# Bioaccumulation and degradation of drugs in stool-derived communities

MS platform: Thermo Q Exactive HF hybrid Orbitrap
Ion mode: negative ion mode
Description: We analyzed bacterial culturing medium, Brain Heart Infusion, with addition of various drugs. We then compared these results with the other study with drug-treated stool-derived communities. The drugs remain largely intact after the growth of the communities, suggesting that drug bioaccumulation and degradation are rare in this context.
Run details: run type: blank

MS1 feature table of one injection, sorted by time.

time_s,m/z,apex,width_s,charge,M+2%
75,217.0715,5.4e4,18,-,-
75,190.9770,4.8e4,11,-,-
75,267.0262,4.3e4,38,-,-
75,261.0177,3.6e4,10,-,-
75,345.0377,3.5e4,17,-,-
75,387.0101,3.4e4,11,-,-
75,399.0273,3.2e4,5,-,-
75,215.8766,3.1e4,6,-,-
75,112.0033,3.1e4,4,-,-
75,212.9158,2.8e4,4,-,-
75,206.9884,2.7e4,2,-,-
75,122.9748,2.6e4,2,-,-
75,108.0447,2.4e4,3,-,-
76,145.0864,4.2e4,42,-,-
76,297.0173,4.2e4,2,-,-
76,265.0307,3.7e4,6,-,-
76,379.0222,2.9e4,6,-,-
76,324.9930,2.7e4,3,-,-
76,265.9890,2.7e4,3,-,-
76,407.0342,2.6e4,5,-,-
76,69.0053,2.4e4,6,-,-
76,483.0465,2.3e4,2,-,-
76,130.9567,3.5e4,8,-,-
76,105.0183,2.9e4,11,-,-
76,142.9921,2.2e4,2,-,-
76,339.0271,3.5e4,7,-,-
76,299.0323,2.7e4,1,-,-
76,168.9915,2.4e4,1,-,-
77,219.8452,4.1e4,26,-,-
77,164.0159,3.5e4,22,-,-
77,358.8466,2.5e4,2,-,-
77,315.8335,1.1e5,34,-,-
77,312.1723,4.1e4,8,-,-
77,245.0235,3.4e4,3,-,-
77,183.0070,3.4e4,15,-,-
77,249.0190,3.3e4,7,-,-
77,333.0377,2.4e4,2,-,-
77,315.0090,3.3e4,6,-,-
77,118.0403,3.2e4,13,-,-
77,185.0815,3.1e4,4,-,-
